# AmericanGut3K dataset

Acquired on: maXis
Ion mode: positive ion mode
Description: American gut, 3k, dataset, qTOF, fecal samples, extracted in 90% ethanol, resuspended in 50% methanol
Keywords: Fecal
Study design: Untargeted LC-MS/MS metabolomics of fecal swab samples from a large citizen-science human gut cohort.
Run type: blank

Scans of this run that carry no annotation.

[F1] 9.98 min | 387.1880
mz: 135.077 173.078 252.879 283.153 340.190 341.198 342.204 385.255 385.302
Relative intensity: 0.13 0.13 0.14 0.15 0.14 0.34 0.12 1.00 0.57

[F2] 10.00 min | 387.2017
mz: 115.962 163.004 191.103 219.022 222.977 302.250 306.279 341.193 342.195 342.732 385.210 385.255 385.295 387.199
Relative intensity: 0.03 0.03 0.04 0.03 0.04 0.03 0.03 0.10 0.03 0.02 0.02 0.10 0.12 1.00

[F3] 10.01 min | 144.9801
mz: 103.955 121.965 131.961 132.967 144.981
Relative intensity: 0.03 1.00 0.43 0.04 0.40

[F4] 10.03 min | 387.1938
mz: 157.082 171.070 269.126 285.158 298.272 322.321 341.190 342.198 348.978 385.101 385.223 385.251 385.287 387.199
Relative intensity: 0.06 0.06 0.05 0.04 0.05 0.05 0.21 0.04 0.04 0.04 0.07 0.19 0.18 1.00

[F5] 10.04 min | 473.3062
mz: 80.947 140.901 169.192 267.072 309.087 336.989 347.137 399.196 406.336 413.254 470.433 471.262 471.332 473.308
Relative intensity: 0.05 0.04 0.03 0.06 0.03 0.04 0.04 0.04 0.04 0.03 0.04 0.07 1.00 0.30

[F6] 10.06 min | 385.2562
mz: 80.950 172.978 177.113 216.917 272.942 323.140 326.337 327.140 337.213 338.343 341.194 382.995 383.276 385.256
Relative intensity: 0.12 0.12 0.10 0.11 0.11 0.10 0.09 0.10 0.09 0.08 0.11 0.11 0.80 1.00

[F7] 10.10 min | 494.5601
mz: 219.125 232.878 239.157 242.283 270.274 285.817 318.805 363.789 391.174 424.996 436.243 437.206 492.550 494.567
Relative intensity: 0.05 0.06 0.06 0.04 0.04 0.06 0.05 0.05 0.05 0.04 0.06 0.04 0.04 1.00

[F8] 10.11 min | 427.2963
mz: 159.041 258.892 303.155 351.209 361.006 396.270 424.192 425.252 425.407
Relative intensity: 0.45 1.00 0.35 0.55 0.75 0.58 0.40 0.36 0.36

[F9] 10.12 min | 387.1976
mz: 80.950 133.107 184.884 202.969 238.989 322.977 324.001 325.085 339.322 341.197 353.697 385.255 385.292 387.196
Relative intensity: 0.03 0.03 0.03 0.03 0.05 0.03 0.03 0.04 0.03 0.06 0.03 0.30 0.10 1.00

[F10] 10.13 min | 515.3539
mz: 85.091 147.115 208.921 225.010 240.920 279.240 299.193 306.245 332.198 337.005 409.800 454.982 513.500 515.355
Relative intensity: 0.04 0.03 0.05 0.03 0.04 0.06 0.04 0.04 0.04 0.03 0.04 0.04 0.04 1.00

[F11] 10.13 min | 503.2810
mz: 147.084 252.883 263.164 306.180 340.955 400.241 422.973 457.274 458.038 458.278 461.007 501.183 501.369 503.282
Relative intensity: 0.04 0.03 0.03 0.04 0.05 0.03 0.04 0.10 0.03 0.10 0.05 0.03 0.11 1.00

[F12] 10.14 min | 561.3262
mz: 204.986 233.166 243.125 282.279 310.313 333.205 390.990 399.246 457.273 515.323 559.315 559.375 559.521 561.328
Relative intensity: 0.04 0.05 0.04 0.09 0.11 0.04 0.07 0.06 0.05 0.05 0.04 1.00 0.37 0.94

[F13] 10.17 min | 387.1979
mz: 90.974 136.037 325.122 341.199 369.266 385.119 385.220 385.255 385.291 387.200
Relative intensity: 0.03 0.03 0.04 0.11 0.05 0.03 0.03 0.23 0.13 1.00

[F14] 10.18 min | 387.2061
mz: 90.974 189.046 216.921 218.934 230.089 241.091 339.347 341.192 342.199 345.852 369.177 384.866 385.255 385.283
Relative intensity: 0.11 0.19 0.17 0.14 0.13 0.12 0.11 1.00 0.15 0.17 0.15 0.13 0.83 0.64

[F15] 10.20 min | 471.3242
mz: 87.054 142.939 147.115 177.108 354.097 426.058 432.986 452.242 467.521 468.339 468.414 469.217 469.367 471.329
Relative intensity: 0.04 0.04 0.04 0.05 0.04 0.05 0.05 0.04 0.05 0.04 0.05 0.04 0.05 1.00

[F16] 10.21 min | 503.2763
mz: 118.085 166.089 237.079 306.079 339.164 399.239 437.192 458.276 475.285 491.767 501.312 501.365 501.543 503.280
Relative intensity: 0.08 0.06 0.08 0.09 0.06 0.06 0.09 0.07 0.06 0.06 0.10 0.10 0.09 1.00

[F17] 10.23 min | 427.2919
mz: 90.973 111.117 125.018 190.944 199.200 226.965 260.092 276.960 340.957 350.289 358.234 379.305 425.333 425.490
Relative intensity: 0.59 0.74 0.82 0.54 0.44 1.00 0.46 0.74 0.77 0.51 0.49 0.64 0.67 0.72

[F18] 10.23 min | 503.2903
mz: 107.969 200.070 334.981 399.240 425.302 457.277 458.271 460.341 500.177 500.352 500.424 501.342 501.384 503.285
Relative intensity: 0.05 0.05 0.04 0.05 0.05 0.09 0.10 0.05 0.04 0.05 0.04 0.11 0.05 1.00

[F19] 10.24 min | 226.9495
mz: 90.976 114.053 142.082 157.976 158.937 158.961 161.017 184.212 226.953
Relative intensity: 1.00 0.10 0.12 0.08 0.08 0.21 0.10 0.11 0.06

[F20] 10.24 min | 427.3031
mz: 90.976 95.085 163.110 174.935 175.030 190.975 258.885 354.335 365.149 371.228 409.337 424.988 425.266 427.304
Relative intensity: 0.15 0.08 0.06 0.05 0.06 0.09 0.04 0.05 0.06 0.08 0.05 0.05 0.06 1.00

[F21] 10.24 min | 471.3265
mz: 87.043 222.024 255.980 261.072 268.996 289.166 337.969 427.274 431.234 468.420 468.549 469.301 469.362 471.332
Relative intensity: 0.03 0.04 0.05 0.05 0.03 0.04 0.03 0.03 0.04 0.03 0.05 0.03 0.04 1.00

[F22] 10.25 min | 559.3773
mz: 87.044 203.129 226.113 261.159 316.854 356.153 457.281 469.351 515.318 516.318 556.368 557.360 557.857 559.383
Relative intensity: 0.10 0.04 0.04 0.04 0.04 0.04 0.04 0.06 0.14 0.10 0.08 0.06 0.05 1.00

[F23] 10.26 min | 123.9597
mz: 83.063 97.061
Relative intensity: 1.00 0.68

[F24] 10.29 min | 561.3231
mz: 81.034 106.964 140.068 154.966 282.283 310.310 337.017 354.235 473.264 515.319 516.990 559.374 559.518 561.326
Relative intensity: 0.04 0.04 0.04 0.04 0.07 0.04 0.04 0.04 0.06 0.29 0.04 0.73 0.18 1.00

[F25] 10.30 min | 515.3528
mz: 123.838 215.869 256.258 283.274 318.998 369.227 416.789 434.990 470.320 496.296 512.379 513.332 513.383 515.356
Relative intensity: 0.05 0.05 0.06 0.06 0.04 0.05 0.05 0.04 0.05 0.04 0.04 0.04 0.05 1.00

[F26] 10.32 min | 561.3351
mz: 163.003 282.284 310.310 328.853 406.969 437.194 472.971 480.009 480.951 517.063 559.378 559.456 559.518 559.625
Relative intensity: 0.07 0.08 0.06 0.04 0.04 0.05 0.05 0.04 0.05 0.04 1.00 0.05 0.63 0.05

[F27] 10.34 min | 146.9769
mz: 114.038 123.964 133.959 146.980
Relative intensity: 0.05 1.00 0.22 0.45

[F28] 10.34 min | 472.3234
mz: 114.096 140.069 157.097 240.135 240.901 259.098 311.133 407.000 429.006 464.742
Relative intensity: 0.69 0.53 0.66 0.72 0.72 0.78 1.00 0.50 0.63 0.63

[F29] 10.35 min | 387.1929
mz: 90.972 132.983 216.919 282.976 285.156 293.172 293.367 305.241 321.208 341.196 355.176 385.256 385.290 387.198
Relative intensity: 0.04 0.04 0.04 0.04 0.04 0.04 0.04 0.04 0.05 0.13 0.04 0.18 0.11 1.00

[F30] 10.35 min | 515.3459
mz: 183.937 207.131 331.111 350.799 383.250 455.350 469.311 477.008 512.498 513.214 513.333 513.376 513.423 513.501
Relative intensity: 0.42 0.70 0.37 0.38 0.37 0.32 0.48 0.52 1.00 0.42 0.87 0.40 0.48 0.42

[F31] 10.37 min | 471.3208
mz: 90.974 109.100 142.086 229.051 235.097 278.237 304.976 348.968 387.003 400.996 403.011 425.207 469.242 469.308
Relative intensity: 0.63 0.81 0.81 0.66 0.75 0.56 0.69 0.56 0.69 0.81 1.00 0.91 0.78 0.59

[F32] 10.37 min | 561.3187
mz: 87.042 158.965 310.318 353.228 399.235 411.272 480.126 515.327 516.341 558.263 559.011 559.383 559.515 561.324
Relative intensity: 0.05 0.05 0.05 0.05 0.07 0.06 0.05 0.17 0.06 0.05 0.04 0.87 0.58 1.00

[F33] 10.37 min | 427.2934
mz: 133.978 184.029 300.189 304.976 317.209 319.221 336.324 357.146 409.109
Relative intensity: 0.49 0.70 0.37 0.58 0.28 0.33 0.28 1.00 0.35

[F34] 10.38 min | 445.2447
mz: 107.966 121.065 166.086 237.153 243.928 285.686 374.930 390.721 399.230 400.240 442.710 443.300 443.326 445.239
Relative intensity: 0.04 0.05 0.03 0.03 0.03 0.03 0.04 0.04 0.09 0.08 0.04 0.15 0.17 1.00

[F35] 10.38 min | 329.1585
mz: 90.975 95.083 117.046 158.967 177.061 235.131 262.898 283.152 306.879 311.317 327.211 329.155
Relative intensity: 0.06 0.06 0.09 0.08 0.11 0.05 0.05 0.12 0.10 0.08 0.06 1.00

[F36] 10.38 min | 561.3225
mz: 238.116 282.279 337.102 379.184 388.949 394.208 494.255 515.314 516.341 525.862 552.271 559.383 559.515 561.319
Relative intensity: 0.05 0.05 0.05 0.05 0.05 0.06 0.06 0.16 0.06 0.06 0.06 0.83 0.50 1.00

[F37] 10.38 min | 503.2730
mz: 87.040 151.112 248.175 271.108 298.779 400.235 411.279 457.262 457.287 464.974 500.339 501.221 501.330 501.377
Relative intensity: 0.47 0.37 0.34 0.37 0.37 0.34 0.34 0.41 1.00 0.43 0.44 0.40 0.94 0.72

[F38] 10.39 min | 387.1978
mz: 80.952 109.064 175.039 177.115 184.885 185.005 207.113 341.179 345.007 358.341 385.132 385.257 385.290 387.198
Relative intensity: 0.08 0.06 0.06 0.05 0.04 0.06 0.06 0.10 0.06 0.04 0.10 0.50 0.19 1.00

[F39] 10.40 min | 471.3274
mz: 95.084 272.208 344.008 381.006 400.998 423.327 427.414 428.968 468.303 468.411 469.255 469.309 469.424 471.331
Relative intensity: 0.05 0.05 0.04 0.04 0.07 0.05 0.04 0.05 0.12 0.06 0.07 0.09 0.04 1.00

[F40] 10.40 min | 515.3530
mz: 90.975 133.085 157.125 243.936 323.007 344.983 411.275 426.800 427.279 446.818 469.326 495.985 513.341 515.354
Relative intensity: 0.03 0.06 0.04 0.05 0.06 0.03 0.03 0.04 0.06 0.04 0.04 0.05 0.05 1.00

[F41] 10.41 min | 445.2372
mz: 112.999 162.989 183.067 259.002 261.134 267.155 345.180 354.673 357.181 386.188 399.245 443.252 443.336 445.240
Relative intensity: 0.08 0.07 0.08 0.06 0.11 0.07 0.09 0.06 0.07 0.06 0.29 0.07 0.57 1.00

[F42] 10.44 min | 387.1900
mz: 166.060 217.928 276.977 283.157 295.189 318.943 341.190 342.219 343.082 371.228 385.257
Relative intensity: 0.13 0.11 0.13 0.15 0.19 0.13 1.00 0.19 0.20 0.12 0.87

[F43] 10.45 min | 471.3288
mz: 81.069 135.115 137.129 173.020 189.161 289.042 304.985 421.399 425.295 426.249 427.265 468.420 469.342 471.333
Relative intensity: 0.11 0.14 0.07 0.06 0.06 0.05 0.06 0.07 0.05 0.07 0.08 0.12 0.09 1.00

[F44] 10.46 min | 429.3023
mz: 85.024 87.979 90.976 132.986 190.891 192.903 222.969 249.178 263.235 305.154 365.193 427.159 427.221 427.301
Relative intensity: 0.04 0.06 0.06 0.06 0.05 0.05 0.05 0.04 0.04 0.04 0.07 0.06 0.10 1.00

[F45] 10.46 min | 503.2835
mz: 175.129 188.042 257.234 277.111 279.150 336.135 412.269 437.229 438.181 445.249 457.276 458.238 501.342 503.283
Relative intensity: 0.07 0.06 0.06 0.10 0.06 0.06 0.05 0.05 0.06 0.05 0.13 0.05 0.12 1.00

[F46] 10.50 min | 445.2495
mz: 107.971 229.070 265.166 283.135 311.178 341.195 342.943 345.138 399.234 404.969 431.003 443.272 443.315 443.339
Relative intensity: 0.39 0.28 0.23 0.24 0.33 0.23 0.25 0.18 1.00 0.19 0.29 0.42 0.63 0.92

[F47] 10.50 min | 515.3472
mz: 90.974 97.097 138.977 236.065 272.988 282.953 380.977 411.257 446.244 469.303 513.143 513.333 513.500 515.353
Relative intensity: 0.04 0.03 0.04 0.06 0.06 0.07 0.05 0.04 0.05 0.03 0.03 0.10 0.05 1.00

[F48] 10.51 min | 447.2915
mz: 191.104 193.162 211.981 277.101 299.154 341.192 369.299 383.154 399.233 400.260 401.228 445.241 447.296
Relative intensity: 0.06 0.08 0.07 0.06 0.09 0.05 0.08 0.07 0.21 0.05 0.08 1.00 0.16
